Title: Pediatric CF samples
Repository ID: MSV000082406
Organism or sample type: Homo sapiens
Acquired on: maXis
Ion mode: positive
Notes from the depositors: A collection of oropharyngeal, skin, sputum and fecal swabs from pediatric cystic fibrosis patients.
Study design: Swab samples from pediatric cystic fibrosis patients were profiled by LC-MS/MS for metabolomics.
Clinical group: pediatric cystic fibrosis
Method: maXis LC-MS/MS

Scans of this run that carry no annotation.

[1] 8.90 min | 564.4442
Ion m/z       norm. int. %
===========================
165.0857      4
171.0595      2
207.0951      9
207.1306      35
249.1424      6
251.1240      10
309.2758      100
309.3186      3
310.2789      14
365.2690      2
562.3702      2

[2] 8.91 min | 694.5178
Ion m/z       norm. int. %
===========================
115.0730      16
117.0867      61
157.1166      16
166.1241      12
175.1296      91
233.1727      100
234.1778      14
291.2154      26
309.2751      15
337.0985      35
389.2509      21
447.2884      28
465.3390      16
691.4252      16

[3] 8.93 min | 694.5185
Ion m/z       norm. int. %
===========================
115.0708      25
117.0856      52
157.0984      25
175.1305      100
176.1304      29
186.1221      39
204.1504      25
215.1576      26
233.1712      88
291.2151      55
337.1023      36
349.2561      27
389.2532      23
447.2888      34

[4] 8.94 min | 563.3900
Ion m/z       norm. int. %
===========================
95.0802       6
109.0947      7
165.0812      6
207.0957      18
207.1329      100
208.1346      6
209.1040      7
249.1426      13
251.1212      19
255.2242      6
267.1541      12
309.2761      54
310.2784      11
325.1945      8

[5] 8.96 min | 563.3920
Ion m/z       norm. int. %
===========================
153.0506      20
165.0894      13
177.0918      11
207.0948      37
207.1335      100
233.1241      11
247.2494      9
249.1433      25
251.1204      50
267.1583      14
309.2736      82
310.2748      18
337.0988      19
561.4004      14

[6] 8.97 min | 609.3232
Ion m/z       norm. int. %
===========================
149.0542      11
149.1267      9
309.2762      46
327.2244      70
328.2288      8
395.3678      22
413.3761      16
423.1813      10
479.2685      9
497.1957      17
507.2580      11
553.2613      28
554.2726      8
609.3275      100

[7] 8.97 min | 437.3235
Ion m/z       norm. int. %
===========================
81.0649       8
84.0463       7
95.0806       9
107.0719      8
142.1132      7
149.0939      12
163.1085      7
167.1033      7
204.1657      7
218.1636      8
229.2006      8
320.1542      7
401.2939      8
437.3190      100

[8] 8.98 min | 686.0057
Ion m/z       norm. int. %
===========================
133.0811      62
175.1290      100
271.2712      41
337.2723      47
351.0723      50
351.2515      81
365.1418      37
367.0610      66
369.0820      46
408.3245      39
489.3089      39
526.4489      73
683.4263      39
683.4852      74

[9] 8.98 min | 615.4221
Ion m/z       norm. int. %
===========================
85.0944       2
142.1632      2
192.1335      3
195.0977      6
201.1665      4
237.1574      2
283.2594      3
293.0831      5
307.1484      3
311.2970      5
317.1700      6
459.2706      3
613.4089      12
615.4227      100

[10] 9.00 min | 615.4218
Ion m/z       norm. int. %
===========================
109.0948      3
135.1084      5
169.0167      3
193.0094      3
211.0221      6
227.1242      3
231.0616      3
459.2806      3
497.3538      3
595.5402      3
599.4323      6
613.4285      13
613.8689      3
615.4188      100

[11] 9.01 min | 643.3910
Ion m/z       norm. int. %
===========================
149.0543      6
249.0351      7
267.0113      28
277.1033      7
285.0269      6
293.1004      4
313.0160      13
331.0234      4
337.1082      12
339.0904      5
345.1995      6
365.1310      4
420.2871      5
643.3904      100

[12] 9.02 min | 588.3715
Ion m/z       norm. int. %
===========================
165.0141      6
181.0045      2
190.9937      14
192.0011      2
209.0052      40
210.0109      7
227.0177      4
236.9992      100
237.0618      2
238.0012      7
255.0121      56
256.0104      6
271.0036      3
311.0719      5

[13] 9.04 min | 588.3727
Ion m/z       norm. int. %
===========================
163.0001      6
165.0146      16
183.1210      4
190.9934      21
209.0052      50
210.0069      4
227.0128      6
237.0006      100
238.0008      11
255.0101      64
255.0767      3
256.0194      4
306.2422      5
311.0718      9

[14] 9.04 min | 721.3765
Ion m/z       norm. int. %
===========================
227.1983      5
337.1019      18
338.1037      9
357.2599      4
365.1276      10
389.0605      7
451.2419      5
543.5560      5
665.3091      6
702.4894      8
718.4388      7
719.3639      5
719.4673      12
721.3748      100

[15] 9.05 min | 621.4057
Ion m/z       norm. int. %
===========================
211.0205      15
239.0149      24
257.0234      10
267.0865      9
285.0219      7
313.2341      13
323.1542      15
325.2023      8
337.1025      100
338.1069      26
357.2584      12
358.2632      8
567.2776      11
621.4089      54

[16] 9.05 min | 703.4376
Ion m/z       norm. int. %
===========================
117.0881      19
233.1758      18
279.0891      12
337.0992      23
349.0594      13
351.0688      62
365.1342      100
367.0657      28
369.0778      46
425.1375      15
687.4694      13
700.4747      16
701.4279      43
703.4387      40

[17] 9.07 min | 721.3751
Ion m/z       norm. int. %
===========================
177.1099      10
233.1697      9
265.1148      8
275.0611      8
337.0980      35
350.9725      8
365.1254      12
425.2955      9
593.3391      8
701.4951      9
718.4957      8
719.1231      9
719.4481      19
721.3751      100

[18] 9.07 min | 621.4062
Ion m/z       norm. int. %
===========================
167.0347      14
193.0134      12
211.0179      14
285.0232      14
317.1829      11
337.1012      100
338.1042      30
339.1055      10
357.2595      15
567.2699      21
618.4244      10
619.4193      10
619.4700      17
621.4062      73

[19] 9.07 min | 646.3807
Ion m/z       norm. int. %
===========================
205.0849      14
264.9942      21
267.0087      38
283.0005      12
285.0196      29
311.0019      19
331.0278      13
337.0999      22
347.1827      12
365.1378      29
643.3862      100
643.4735      26
644.3887      48
644.4763      32

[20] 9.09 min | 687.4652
Ion m/z       norm. int. %
===========================
115.0706      16
131.0685      13
173.1078      10
227.1246      17
255.1497      10
369.0716      9
381.1069      9
397.2232      9
481.3499      27
491.3738      10
505.3409      11
571.3920      21
685.4682      40
687.4713      100

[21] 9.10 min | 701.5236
Ion m/z       norm. int. %
===========================
175.1275      15
233.1755      16
337.1035      100
338.1107      11
351.0655      13
367.0654      23
369.0753      23
425.1348      12
599.4534      16
687.4824      13
698.4764      14
698.9694      15
699.4456      73
699.4969      19

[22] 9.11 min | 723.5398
Ion m/z       norm. int. %
===========================
117.0875      31
157.1172      31
175.1291      38
186.1199      15
215.1416      21
233.1721      36
270.7109      14
273.1778      18
291.2190      19
337.1050      30
365.1352      36
505.3294      17
563.3737      19
721.3744      100

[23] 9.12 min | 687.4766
Ion m/z       norm. int. %
===========================
115.0714      18
117.0837      13
157.1239      9
203.1777      10
227.1293      11
227.2010      10
235.1347      9
325.1965      14
337.1035      21
415.2310      18
425.1428      9
685.4685      59
685.5217      16
687.4675      100

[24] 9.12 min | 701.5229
Ion m/z       norm. int. %
===========================
117.0903      11
175.1308      19
233.1718      23
337.1031      100
338.1060      13
351.0738      12
365.0459      12
367.0693      14
369.0801      38
425.1411      16
540.4548      23
563.3801      10
698.4656      20
699.4497      40

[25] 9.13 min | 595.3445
Ion m/z       norm. int. %
===========================
199.1313      1
257.0248      1
258.0300      3
265.1394      1
465.2079      4
483.2248      2
484.2227      1
493.2766      1
521.2729      1
539.2842      15
540.2927      3
541.2823      1
593.3278      2
595.3444      100

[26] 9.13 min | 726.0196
Ion m/z       norm. int. %
===========================
115.0728      27
117.0857      58
157.1197      56
175.1295      100
233.1709      90
291.2133      36
331.2115      25
349.2576      24
365.1361      63
389.2535      34
505.3343      28
679.4500      26
723.4730      36
724.4906      43

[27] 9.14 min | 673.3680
Ion m/z       norm. int. %
===========================
163.0721      6
163.1095      4
343.2648      4
365.1411      3
407.2011      53
408.2136      8
425.2146      3
431.1218      4
499.2410      4
525.2325      3
563.2511      3
617.3077      18
618.3066      5
673.3658      100

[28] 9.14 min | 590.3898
Ion m/z       norm. int. %
===========================
165.0134      4
167.0285      3
183.0252      9
211.0204      13
239.0154      14
257.0266      100
258.0302      11
275.0355      3
313.0883      5

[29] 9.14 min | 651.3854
Ion m/z       norm. int. %
===========================
207.0008      8
232.9871      7
250.9937      5
260.9756      3
278.9871      36
279.9913      5
296.9982      9
335.0541      6
337.1028      100
338.1056      25
353.0632      5
365.1287      3
649.4573      3
651.3867      3

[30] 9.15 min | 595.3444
Ion m/z       norm. int. %
===========================
109.0969      2
139.1059      2
177.1086      2
199.1327      2
257.0288      2
259.0283      2
465.2079      7
466.2091      2
483.2172      2
539.2202      2
539.2817      19
540.2764      3
593.3272      5
595.3455      100

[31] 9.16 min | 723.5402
Ion m/z       norm. int. %
===========================
115.0729      21
117.0868      52
157.1192      31
175.1304      100
186.1199      25
233.1723      77
291.2138      29
365.1371      24
407.3032      19
505.3325      22
542.4462      51
543.4485      23
621.4224      24
721.3763      45

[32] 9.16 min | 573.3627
Ion m/z       norm. int. %
===========================
165.0151      7
167.0323      5
171.0249      24
178.9943      5
183.0249      15
199.0222      4
211.0239      19
239.0127      8
243.0136      19
257.0249      100
258.0340      7
337.0984      8
365.1311      14
571.3987      7

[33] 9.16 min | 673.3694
Ion m/z       norm. int. %
===========================
251.1282      6
279.1249      10
407.2004      28
408.2062      9
409.2080      4
435.1919      4
487.1676      4
499.2484      4
543.2297      10
599.2903      5
617.3038      9
618.3080      6
671.4608      5
673.3671      100

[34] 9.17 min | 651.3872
Ion m/z       norm. int. %
===========================
207.0005      14
232.9860      3
250.9884      3
278.9884      44
280.9877      2
296.9970      11
335.0524      16
337.1036      100
338.1069      18
339.1070      2
353.0659      3
354.0635      2
409.1234      10
649.4502      3

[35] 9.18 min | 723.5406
Ion m/z       norm. int. %
===========================
108.0834      21
117.0861      76
157.1186      25
175.1304      100
233.1738      71
291.2145      34
349.2569      20
365.1324      22
389.2518      26
447.2899      21
448.2964      19
505.3292      23
542.4432      52
543.4455      30

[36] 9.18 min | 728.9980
Ion m/z       norm. int. %
===========================
117.0884      38
157.1180      27
175.1284      44
186.1193      29
233.1704      32
365.1346      80
366.1425      22
389.2545      36
447.2923      32
505.3391      24
726.0207      19
726.4774      44
727.4774      37
728.9988      100

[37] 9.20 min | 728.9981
Ion m/z       norm. int. %
===========================
117.0861      26
175.1295      26
186.1239      19
215.1427      29
233.1732      20
244.1653      19
331.2094      20
365.1333      36
389.2488      30
447.2907      29
563.3833      18
621.4179      28
726.0193      29
728.9979      100

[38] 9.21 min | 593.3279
Ion m/z       norm. int. %
===========================
95.0777       12
119.0827      12
183.0214      15
227.1974      14
239.1483      13
257.0260      77
258.0279      24
463.2000      16
481.2094      13
537.2653      47
539.2712      16
591.3286      14
591.4166      22
593.3325      100

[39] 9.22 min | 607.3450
Ion m/z       norm. int. %
===========================
90.9807       7
219.1713      7
253.0308      8
255.2297      13
267.1479      7
325.1855      7
337.1035      11
365.1286      10
383.3607      8
505.2926      8
549.2764      9
551.2824      19
605.3296      19
607.3471      100

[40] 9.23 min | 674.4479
Ion m/z       norm. int. %
===========================
277.0625      34
279.1166      46
295.0778      38
305.0642      96
306.0647      22
323.0759      100
333.1292      23
337.1020      35
351.1415      30
365.1368      58
379.1385      100
407.2083      39
435.2020      52
453.2092      16

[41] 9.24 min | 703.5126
Ion m/z       norm. int. %
===========================
117.0865      26
175.1297      33
337.1007      37
338.1111      21
365.1355      100
425.1466      25
447.2861      19
522.4498      18
540.4584      71
541.4644      47
542.4398      38
687.4777      17
701.4437      75
701.5106      25

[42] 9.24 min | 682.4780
Ion m/z       norm. int. %
===========================
117.0921      3
157.1174      3
197.0016      4
233.0333      3
337.1020      23
338.1025      12
365.1333      49
366.1385      23
401.2157      4
457.2854      3
662.6179      3
679.4008      100
680.4034      46
682.4781      3

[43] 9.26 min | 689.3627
Ion m/z       norm. int. %
===========================
151.1099      8
197.0087      13
205.1197      13
253.0464      8
337.1077      12
479.2595      50
480.2764      12
497.2668      25
633.2926      9
634.3027      8
686.9384      10
687.4232      28
687.4650      28
689.3627      100

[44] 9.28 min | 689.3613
Ion m/z       norm. int. %
===========================
197.0006      20
215.0155      13
271.0748      12
337.0984      11
395.2004      12
479.2626      58
480.2545      14
497.2643      42
545.3115      11
686.4530      24
686.9471      26
687.4127      16
687.4927      34
689.3602      100

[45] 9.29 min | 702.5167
Ion m/z       norm. int. %
===========================
115.0682      14
117.0879      14
161.1268      13
189.1070      19
233.1701      24
316.2884      14
337.1001      15
349.2522      14
365.1448      17
377.3275      16
389.2409      17
425.1398      14
540.4618      100
699.4348      19

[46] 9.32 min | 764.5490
Ion m/z       norm. int. %
===========================
117.0788      11
133.0995      12
155.0614      10
177.1071      14
190.1045      12
207.1037      14
283.2606      23
337.1034      19
412.4089      12
566.4795      27
584.4898      100
585.4872      57
602.4918      22
762.5543      18

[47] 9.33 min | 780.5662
Ion m/z       norm. int. %
===========================
115.0690      10
184.0660      12
267.8593      10
291.2063      12
337.1039      31
355.2777      10
362.2607      11
466.3912      13
563.3524      11
649.4424      10
770.4592      10
777.3996      19
778.6152      10
780.5574      100

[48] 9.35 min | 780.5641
Ion m/z       norm. int. %
===========================
117.0855      17
175.1283      26
215.1315      27
231.2141      11
309.2783      47
310.2754      17
337.1091      37
365.1349      14
466.3866      14
479.2835      11
777.4017      21
778.4020      27
778.5627      19
780.5590      100

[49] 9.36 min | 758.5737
Ion m/z       norm. int. %
===========================
117.0863      70
143.1012      77
175.1292      91
184.0701      65
233.1719      67
260.2331      78
365.1349      62
447.2940      76
542.4912      72
560.5025      100
563.3802      62
755.4265      65
755.5758      71
756.6039      62

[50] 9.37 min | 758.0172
Ion m/z       norm. int. %
===========================
117.0857      30
157.1171      35
175.1319      48
186.1194      44
233.1707      37
291.2177      31
389.2581      26
447.2943      26
505.3315      56
560.5022      74
563.3792      39
722.5546      53
755.5616      45
758.0172      100

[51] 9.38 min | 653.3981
Ion m/z       norm. int. %
===========================
203.0557      6
223.1295      6
292.1938      5
311.2925      11
337.1010      100
338.1050      27
341.2156      9
401.2015      5
585.4147      58
586.4160      16
587.4018      9
607.3906      14
650.4753      7
651.4683      17

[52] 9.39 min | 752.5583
Ion m/z       norm. int. %
===========================
115.0717      18
117.0863      41
157.1182      27
175.1290      100
186.1199      24
215.1427      24
233.1720      40
262.1936      16
291.2131      37
389.2536      19
407.3014      17
447.2904      17
505.3386      20
563.3721      22

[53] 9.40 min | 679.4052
Ion m/z       norm. int. %
===========================
147.1146      5
265.0837      6
271.1808      5
278.2435      5
303.0474      9
331.0360      6
337.1039      37
365.1348      100
366.0932      6
366.1441      19
623.3367      10
677.3928      18
677.4828      5
679.4066      54

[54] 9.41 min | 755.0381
Ion m/z       norm. int. %
===========================
117.0854      73
175.1283      100
186.1216      46
215.1435      41
233.1720      88
244.1631      32
291.2139      53
349.2573      26
389.2484      35
407.2984      32
447.2877      32
505.3345      37
563.3732      25
755.0338      26

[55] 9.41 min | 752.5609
Ion m/z       norm. int. %
===========================
117.0869      53
157.1209      24
175.1294      100
233.1728      77
291.2142      32
349.2557      30
367.2700      22
389.2466      28
407.2989      24
447.2943      24
465.3362      22
505.3329      26
563.3698      21
621.4149      25

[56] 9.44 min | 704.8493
Ion m/z       norm. int. %
===========================
191.0654      47
305.0527      33
350.0600      33
361.1595      100
362.1596      37
365.1350      77
369.0876      33
447.1927      41
476.2329      66
649.3210      100
650.3212      44
702.4604      45
702.5242      32
702.9581      32

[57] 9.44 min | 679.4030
Ion m/z       norm. int. %
===========================
91.0479       11
119.0486      7
145.0624      8
159.0867      7
177.1076      11
251.1358      8
321.0552      10
337.1013      25
365.1351      100
366.1388      26
429.0872      11
623.3470      8
677.3848      24
679.3980      59

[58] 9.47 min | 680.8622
Ion m/z       norm. int. %
===========================
133.0822      7
163.0698      11
167.1417      8
177.1063      8
202.1505      7
207.1051      11
251.1284      11
295.1530      9
337.1013      43
338.1073      11
365.1341      100
366.1346      31
385.2331      10
423.1295      15

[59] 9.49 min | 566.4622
Ion m/z       norm. int. %
===========================
84.0849       12
121.0976      9
129.0824      11
139.1080      9
179.1016      10
195.1234      10
197.0836      12
200.0035      9
217.1031      13
261.1057      14
311.2923      100
312.2963      17
397.0480      10
519.5505      14

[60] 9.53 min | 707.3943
Ion m/z       norm. int. %
===========================
295.0028      2
296.0037      2
313.0169      3
365.1348      7
366.1437      2
505.2659      2
521.1920      2
577.2620      7
578.2651      2
651.3312      14
652.3362      4
705.3779      4
705.4579      2
707.3964      100

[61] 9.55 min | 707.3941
Ion m/z       norm. int. %
===========================
167.1001      3
295.0099      4
315.0230      4
333.0420      3
365.1341      21
366.1378      4
539.2800      6
577.2612      5
651.3284      14
652.3367      6
705.3912      3
705.4622      3
705.4914      3
707.3969      100

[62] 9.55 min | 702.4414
Ion m/z       norm. int. %
===========================
223.0225      23
249.0063      16
267.0100      12
276.9940      18
295.0063      100
296.0059      15
313.0175      79
314.0178      12
315.0198      7
323.0791      11
351.0710      10
369.0767      19
425.1441      12
702.4426      19

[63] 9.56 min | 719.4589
Ion m/z       norm. int. %
===========================
236.9980      13
264.9959      24
311.0017      19
311.0729      28
337.1079      16
339.0770      16
367.1422      21
423.2007      23
437.2067      13
525.2692      14
531.3647      14
667.3308      19
717.5360      15
719.4663      100

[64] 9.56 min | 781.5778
Ion m/z       norm. int. %
===========================
87.0401       29
117.0871      26
133.0814      15
157.1196      47
175.1283      100
215.1428      32
233.1720      47
270.7086      16
291.2184      21
337.1027      34
360.2560      19
365.1307      32
447.2852      17
779.4479      53

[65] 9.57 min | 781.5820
Ion m/z       norm. int. %
===========================
115.0721      21
117.0867      42
157.1177      24
159.1365      25
175.1300      66
186.1199      26
233.1714      84
291.2109      57
337.1011      35
447.2940      36
465.3405      30
779.4532      100
779.5242      25
781.5768      47

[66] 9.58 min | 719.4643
Ion m/z       norm. int. %
===========================
237.0027      23
255.0082      12
264.9953      22
283.0082      15
311.0769      12
321.0608      11
329.0110      12
333.0338      16
337.1084      12
367.1355      20
423.1928      14
525.2684      12
667.3294      12
719.4694      100

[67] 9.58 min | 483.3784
Ion m/z       norm. int. %
===========================
84.0529       3
153.0881      3
165.0908      3
169.0990      3
187.0303      3
219.1370      4
243.1362      5
295.1557      3
337.1092      5
341.2441      3
429.3276      6
480.3434      3
481.3658      11
483.3789      100

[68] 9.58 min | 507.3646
Ion m/z       norm. int. %
===========================
134.1033      7
147.1138      8
151.0681      8
157.1200      9
195.0959      10
265.1415      9
355.2775      14
365.1374      11
447.3036      8
462.3187      7
463.3144      7
466.3759      9
505.3983      11
507.3618      100

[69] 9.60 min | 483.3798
Ion m/z       norm. int. %
===========================
111.0789      3
125.0582      2
149.1338      3
155.0648      2
171.0637      3
184.9764      2
244.1476      2
311.1748      7
337.1135      3
449.2902      2
467.3489      3
481.3154      2
481.3600      7
483.3798      100

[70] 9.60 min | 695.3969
Ion m/z       norm. int. %
===========================
125.0924      5
197.1490      4
217.0851      4
257.0156      4
419.1965      6
521.2723      5
522.2635      4
593.3336      11
595.3328      4
621.3232      6
622.3248      4
693.3700      5
693.4583      10
695.3962      100

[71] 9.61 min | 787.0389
Ion m/z       norm. int. %
===========================
175.1284      37
186.1205      17
233.1746      20
244.1632      20
273.1850      27
291.2116      19
389.2473      31
447.2881      25
505.3379      29
563.3677      20
621.4172      37
784.0623      20
784.5505      28
787.0372      100

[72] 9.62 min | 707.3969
Ion m/z       norm. int. %
===========================
295.0068      3
297.0230      12
315.0322      13
316.0350      3
333.0367      4
365.1324      7
371.0955      4
577.2640      6
579.2789      5
595.2713      4
651.3344      12
652.3353      6
653.3503      7
707.3962      100

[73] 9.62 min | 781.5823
Ion m/z       norm. int. %
===========================
117.0880      55
157.1181      25
175.1300      96
186.1201      28
215.1449      23
233.1719      100
291.2121      43
349.2574      27
407.2960      31
447.2868      30
505.3337      24
621.4148      25
779.4577      34
781.5804      34

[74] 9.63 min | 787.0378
Ion m/z       norm. int. %
===========================
117.0869      28
175.1306      16
186.1210      30
389.2509      33
447.2860      28
505.3285      24
563.3786      18
621.4186      18
679.4566      14
784.0613      19
784.5635      34
785.0660      15
785.5329      13
787.0414      100

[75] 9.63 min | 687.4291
Ion m/z       norm. int. %
===========================
223.0213      13
225.0369      16
248.9960      8
251.0122      14
255.0127      10
267.0059      12
283.0080      9
295.0070      16
297.0221      100
298.0307      9
313.0148      8
315.0330      66
316.0324      14
427.1535      9

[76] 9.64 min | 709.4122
Ion m/z       norm. int. %
===========================
297.0262      3
298.0238      1
365.1346      4
366.1357      1
577.2593      2
579.2758      4
597.2891      2
607.3494      1
651.3301      4
652.3435      1
653.3527      10
654.3534      4
707.3975      32
709.4128      100

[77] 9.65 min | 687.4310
Ion m/z       norm. int. %
===========================
211.0196      10
223.0187      6
225.0364      28
248.9957      5
251.0124      12
269.0257      10
297.0212      100
298.0235      18
299.0265      8
301.0157      11
313.0173      5
315.0327      75
316.0457      6
371.0934      7

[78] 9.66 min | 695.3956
Ion m/z       norm. int. %
===========================
173.1074      6
227.1310      23
399.2355      13
400.2365      6
490.3754      6
491.3775      5
507.3665      10
593.3281      14
621.3124      12
639.3386      12
661.4615      13
693.4776      12
693.5896      6
695.3975      100

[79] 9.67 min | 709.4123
Ion m/z       norm. int. %
===========================
297.0211      2
298.0260      1
315.0351      2
316.0390      1
365.1352      4
577.2631      2
579.2765      4
635.3384      1
651.3414      3
652.3402      2
653.3547      10
654.3541      3
707.3969      32
709.4116      100

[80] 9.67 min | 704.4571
Ion m/z       norm. int. %
===========================
223.0197      8
225.0367      12
267.0101      9
269.0270      10
295.0046      15
297.0223      91
298.0267      11
313.0168      16
315.0331      100
316.0328      14
333.0412      9
365.1365      8
371.0950      30
427.1570      17

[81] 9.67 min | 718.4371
Ion m/z       norm. int. %
===========================
239.0896      34
267.0863      31
293.0647      24
295.1499      22
311.0729      22
323.1453      82
367.1362      33
397.2188      38
423.2002      100
424.2021      39
497.2733      42
525.2678      30
715.4935      31
716.4953      21

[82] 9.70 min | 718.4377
Ion m/z       norm. int. %
===========================
211.0232      25
236.9998      25
263.0160      26
264.9910      32
267.0862      31
283.0055      28
283.2589      25
311.0023      50
321.0541      27
323.1452      38
339.0711      26
367.1384      41
423.2014      100
715.4972      61

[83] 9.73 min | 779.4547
Ion m/z       norm. int. %
===========================
99.0757       10
115.0723      17
117.0863      25
157.1177      14
175.1297      32
233.1724      38
291.2159      10
309.2253      10
393.2922      12
413.2628      15
447.2913      10
505.3404      8
563.3739      11
779.4543      100

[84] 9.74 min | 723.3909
Ion m/z       norm. int. %
===========================
117.0884      3
157.1180      2
337.1036      6
398.3899      2
423.1958      2
505.3274      2
593.2609      3
611.2635      4
612.2704      2
667.3286      16
668.3177      2
668.3498      3
721.3864      2
723.3898      100

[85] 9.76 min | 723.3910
Ion m/z       norm. int. %
===========================
117.0858      5
233.1733      11
283.2625      7
337.0973      9
409.2623      5
412.3600      5
423.1994      4
447.2910      9
599.4312      5
621.4055      10
667.3255      18
679.4710      7
721.4079      7
723.3931      100

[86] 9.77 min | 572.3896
Ion m/z       norm. int. %
===========================
193.1182      15
230.1180      16
248.1272      35
266.1347      37
288.1212      13
289.1262      11
317.1621      10
337.0999      14
348.1411      11
400.2459      45
460.2657      19
512.3665      25
552.4594      13
572.3888      100

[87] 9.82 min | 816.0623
Ion m/z       norm. int. %
===========================
117.0834      29
175.1302      53
186.1201      48
215.1445      35
244.1609      25
389.2480      30
447.2899      29
505.3300      34
621.4139      26
737.4926      27
813.0702      30
813.5782      48
813.6365      57
816.0649      100

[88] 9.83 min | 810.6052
Ion m/z       norm. int. %
===========================
117.0884      57
157.1199      23
175.1295      100
233.1725      60
273.1844      28
283.2586      43
291.2137      42
407.3006      25
447.2972      20
465.3436      21
563.3769      28
679.4601      21
808.6941      27
810.5968      23

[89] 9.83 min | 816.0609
Ion m/z       norm. int. %
===========================
175.1296      31
186.1206      29
273.1804      20
302.2041      22
389.2500      18
505.3354      16
563.3714      18
621.4176      17
679.4637      17
813.0787      23
813.5848      74
813.6379      27
814.0889      21
816.0590      100

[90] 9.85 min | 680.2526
Ion m/z       norm. int. %
===========================
91.0698       2
139.0689      2
163.0743      2
181.1530      4
199.1588      2
252.1356      2
337.1018      36
338.1107      10
365.1338      100
366.1372      19
367.1370      3
381.2157      2
467.3081      2
677.4474      5

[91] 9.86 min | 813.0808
Ion m/z       norm. int. %
===========================
115.0714      37
117.0872      76
157.1190      38
175.1307      100
186.1206      40
233.1730      94
244.1626      34
291.2144      62
302.2028      30
389.2474      30
447.2906      46
505.3295      34
563.3812      29
813.0792      49
